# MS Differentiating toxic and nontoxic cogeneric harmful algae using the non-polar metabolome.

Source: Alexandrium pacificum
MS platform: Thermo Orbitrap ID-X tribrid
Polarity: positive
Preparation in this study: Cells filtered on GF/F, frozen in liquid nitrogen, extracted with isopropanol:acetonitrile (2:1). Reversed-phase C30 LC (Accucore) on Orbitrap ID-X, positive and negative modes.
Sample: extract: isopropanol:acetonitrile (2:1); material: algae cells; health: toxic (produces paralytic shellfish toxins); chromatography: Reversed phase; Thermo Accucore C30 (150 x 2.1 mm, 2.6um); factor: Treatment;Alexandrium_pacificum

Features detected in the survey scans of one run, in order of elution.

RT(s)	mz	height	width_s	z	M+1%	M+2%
482	1191.928	5.7e5	6	-	-	-
482	885.765	4.7e5	6	-	-	-
483	1697.460	2.6e6	4	1	130	82
483	1601.180	2.1e6	4	1	66	-
483	1672.447	1.4e6	6	1	60	-
483	934.786	1.1e6	4	1	54	-
483	1062.870	6.9e5	3	-	-	-
483	1093.899	5.2e5	3	-	-	-
483	972.802	3.2e6	4	1	89	22
483	990.885	1.9e6	4	1	76	38
483	1501.128	1.5e6	4	1	54	18
483	1270.974	7.2e5	3	1	97	-
483	1205.851	7.1e5	6	1	99	44
483	934.822	5.7e5	4	1	88	-
483	1235.978	5.6e5	3	-	-	-
483	886.786	4.7e5	5	-	-	-
484	964.833	3.6e6	4	1	63	-
484	976.869	3.5e6	4	1	69	28
484	978.848	2.5e6	4	1	62	-
484	1748.479	1.5e6	5	1	97	-
484	1809.528	1.5e6	3	1	87	83
484	911.747	9.7e5	3	1	87	-
484	1783.512	9.0e5	3	1	137	-
484	1815.487	6.7e5	3	-	-	-
484	1759.512	6.1e5	3	1	138	71
484	1587.482	5.2e5	4	1	118	80
484	889.765	4.8e5	3	-	-	-
484	1040.901	4.0e6	4	1	68	36
484	961.762	2.6e6	4	1	69	24
484	1164.916	2.2e6	9	1	91	-
484	852.765	2.0e6	4	1	65	25
484	899.710	1.2e6	4	1	78	-
484	1671.444	1.2e6	6	-	-	-
484	826.750	9.3e5	4	1	60	-
484	983.817	7.7e5	4	1	71	47
484	1859.543	6.8e5	4	1	135	81
484	1896.583	5.3e5	3	-	-	-
484	1284.989	5.2e5	5	1	88	60
484	1012.869	5.1e5	3	1	65	-
485	832.739	4.2e6	4	1	56	17
485	1721.466	3.5e6	3	1	102	105
485	858.755	2.3e6	6	1	65	-
485	1621.429	1.9e6	3	1	87	60
485	1720.466	1.9e6	3	-	-	-
485	984.838	1.7e6	4	1	82	27
485	1500.124	1.6e6	6	-	-	-
485	1725.464	1.6e6	3	1	74	32
485	808.754	1.3e6	4	1	71	-
485	1733.496	1.3e6	4	1	156	94
485	1647.443	1.1e6	6	1	116	83
485	1683.480	7.4e5	3	1	84	67
485	922.844	7.1e5	6	1	76	-
485	1739.455	6.6e5	4	1	73	-
485	724.661	6.6e5	4	1	37	-
485	1595.413	5.8e5	3	1	130	-
485	1677.403	5.7e5	5	-	-	-
485	1751.483	5.4e5	6	-	-	-
486	707.634	1.4e6	3	1	39	-
486	549.488	1.0e6	4	1	58	-
486	951.741	9.5e5	4	-	-	-
486	1707.481	8.4e5	3	1	111	91
486	1086.870	8.0e5	7	1	75	-
486	836.770	6.8e5	4	1	36	-
486	1066.880	5.1e5	3	1	61	-
486	1188.916	4.6e6	9	1	88	39
486	1545.397	4.3e6	3	1	105	65
486	822.755	3.5e6	4	1	68	18
486	1571.413	3.2e6	3	1	121	72
486	1550.353	1.6e6	3	1	93	62
486	850.786	1.3e6	4	1	57	-
486	495.441	1.1e6	4	-	-	-
486	1576.369	1.1e6	3	1	120	71
486	798.736	5.4e5	6	-	-	-
487	773.663	3.5e6	4	1	46	15
487	1519.382	2.1e6	4	1	88	53
487	1525.341	8.4e5	3	1	54	-
487	523.472	7.6e5	4	1	43	-
487	458.420	5.9e5	5	-	-	-
487	1524.337	5.4e5	2	-	-	-
487	797.743	1.2e6	4	1	33	-
487	1674.462	1.0e6	6	-	-	-
488	1477.317	4.1e6	3	1	97	41
488	1456.257	1.5e6	3	1	98	53
488	1482.272	1.3e6	3	1	140	-
488	928.775	9.1e5	3	1	50	-
488	1597.427	8.9e5	6	1	102	81
488	1624.445	7.6e5	8	-	-	-
488	968.855	7.0e5	7	-	-	-
488	992.865	5.5e5	3	-	-	-
488	854.760	3.9e6	4	1	56	25
488	1451.301	3.5e6	3	1	111	49
488	944.770	1.3e6	6	1	67	-
488	878.781	8.7e5	3	-	-	-
488	900.783	6.5e5	4	-	-	-
488	925.841	4.9e5	5	-	-	-
489	924.802	7.9e5	4	-	-	-
489	1003.773	6.8e5	6	-	-	-
489	982.871	5.6e5	6	-	-	-
489	880.775	5.6e5	4	-	-	-
489	1537.353	4.8e5	4	1	91	-
